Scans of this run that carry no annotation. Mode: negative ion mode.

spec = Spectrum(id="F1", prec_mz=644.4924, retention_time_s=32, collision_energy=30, peaks=[(388.2542, 3), (642.4624, 1), (644.5009, 100)])

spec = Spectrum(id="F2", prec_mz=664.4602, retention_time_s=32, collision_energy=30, peaks=[(644.4999, 67), (664.4673, 100)])

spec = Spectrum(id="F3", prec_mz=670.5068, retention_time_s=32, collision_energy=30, peaks=[(388.2527, 1), (670.5123, 100)])

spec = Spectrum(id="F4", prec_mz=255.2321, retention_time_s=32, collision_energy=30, peaks=[(96.9611, 4), (98.9562, 6), (106.0431, 7), (255.2304, 100)])

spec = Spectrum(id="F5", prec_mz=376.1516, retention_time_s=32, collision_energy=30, peaks=[(126.0601, 100)])

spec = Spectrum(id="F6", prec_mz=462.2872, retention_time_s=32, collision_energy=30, peaks=[(137.0621, 1), (138.0650, 1), (151.0779, 1), (163.0769, 1), (175.0791, 1), (211.0335, 1), (419.3541, 1), (420.3530, 12), (429.3718, 1), (444.3614, 1), (462.2909, 100)])

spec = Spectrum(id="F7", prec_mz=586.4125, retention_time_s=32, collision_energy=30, peaks=[(330.1758, 3), (462.2916, 1), (586.4156, 100)])

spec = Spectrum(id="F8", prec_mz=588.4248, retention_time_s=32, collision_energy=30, peaks=[(332.1865, 2), (586.4183, 2), (586.5542, 1), (588.4297, 100)])

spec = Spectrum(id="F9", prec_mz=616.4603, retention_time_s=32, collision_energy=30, peaks=[(360.2212, 2), (616.4625, 100)])

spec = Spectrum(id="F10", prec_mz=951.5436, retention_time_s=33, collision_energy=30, peaks=[(891.5298, 1), (951.5494, 100)])

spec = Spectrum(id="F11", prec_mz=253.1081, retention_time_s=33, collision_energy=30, peaks=[(65.9986, 4), (80.9690, 5), (96.9594, 100), (96.9659, 22), (99.0086, 11), (112.0380, 23), (127.0605, 9)])

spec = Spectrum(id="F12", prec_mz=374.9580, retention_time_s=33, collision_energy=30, peaks=[(59.0150, 21), (112.0440, 25), (126.0601, 44), (247.0801, 18), (313.1467, 100)])

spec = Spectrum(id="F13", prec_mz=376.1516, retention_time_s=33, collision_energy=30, peaks=[(126.0602, 100)])

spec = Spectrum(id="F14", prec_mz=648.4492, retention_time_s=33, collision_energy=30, peaks=[(392.2123, 1), (648.4543, 100)])

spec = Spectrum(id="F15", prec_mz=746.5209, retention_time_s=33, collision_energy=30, peaks=[(490.2764, 1), (648.4514, 1), (746.5269, 100)])

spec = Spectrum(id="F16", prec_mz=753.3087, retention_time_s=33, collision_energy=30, peaks=[(126.0568, 90), (251.1043, 100), (376.1523, 63)])

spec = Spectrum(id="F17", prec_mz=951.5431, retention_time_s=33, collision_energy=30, peaks=[(541.2113, 1), (891.5309, 1), (951.5541, 100)])

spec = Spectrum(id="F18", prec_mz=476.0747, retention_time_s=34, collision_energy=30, peaks=[(100.9333, 8), (112.0394, 15), (128.9664, 3), (159.0562, 3), (169.9545, 5), (175.9792, 6), (189.9554, 4), (193.9920, 100), (207.9705, 13), (225.9782, 45), (237.9808, 64), (244.9964, 3), (283.2676, 3), (286.9828, 3), (333.0183, 9)])

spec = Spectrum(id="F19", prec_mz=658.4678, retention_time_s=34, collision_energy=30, peaks=[(374.2008, 1), (658.4737, 100)])

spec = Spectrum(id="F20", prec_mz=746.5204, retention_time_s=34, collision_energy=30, peaks=[(746.5275, 100)])

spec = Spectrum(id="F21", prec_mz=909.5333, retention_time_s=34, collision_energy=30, peaks=[(541.2096, 60), (613.2297, 7), (891.5344, 9), (909.5414, 100)])

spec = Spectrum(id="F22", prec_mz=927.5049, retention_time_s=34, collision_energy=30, peaks=[(927.5063, 100)])

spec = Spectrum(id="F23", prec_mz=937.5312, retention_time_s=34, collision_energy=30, peaks=[(541.2053, 1), (891.5263, 1), (927.5040, 2), (937.5370, 100)])

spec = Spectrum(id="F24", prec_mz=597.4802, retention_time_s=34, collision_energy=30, peaks=[(61.9889, 100), (534.4937, 18), (535.4915, 4), (537.5026, 25)])

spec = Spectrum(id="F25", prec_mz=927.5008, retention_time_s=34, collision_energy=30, peaks=[(895.5480, 1), (924.5421, 1), (927.5092, 100)])

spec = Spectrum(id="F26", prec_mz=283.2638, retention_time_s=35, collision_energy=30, peaks=[(265.2508, 1), (283.2643, 100)])

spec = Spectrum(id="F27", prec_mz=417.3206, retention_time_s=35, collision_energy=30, peaks=[(59.0157, 100)])

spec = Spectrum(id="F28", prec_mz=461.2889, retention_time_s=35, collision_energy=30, peaks=[(59.0146, 100)])

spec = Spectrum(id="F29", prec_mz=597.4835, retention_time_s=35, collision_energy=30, peaks=[(61.9891, 100), (534.4915, 27), (535.4941, 12), (536.4966, 6), (537.5070, 38)])

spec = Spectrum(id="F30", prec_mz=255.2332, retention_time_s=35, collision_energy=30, peaks=[(237.2221, 2), (255.2330, 100)])

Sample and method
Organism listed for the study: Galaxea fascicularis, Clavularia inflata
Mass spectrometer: ABI Sciex 6600 TripleTOF
Preparation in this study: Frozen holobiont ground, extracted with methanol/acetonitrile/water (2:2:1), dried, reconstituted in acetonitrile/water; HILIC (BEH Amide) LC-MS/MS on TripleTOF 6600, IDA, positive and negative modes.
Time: 72 h
Material: whole coral holobiont
Method: HILIC, negative mode
Treatment: control (27 °C)
Project: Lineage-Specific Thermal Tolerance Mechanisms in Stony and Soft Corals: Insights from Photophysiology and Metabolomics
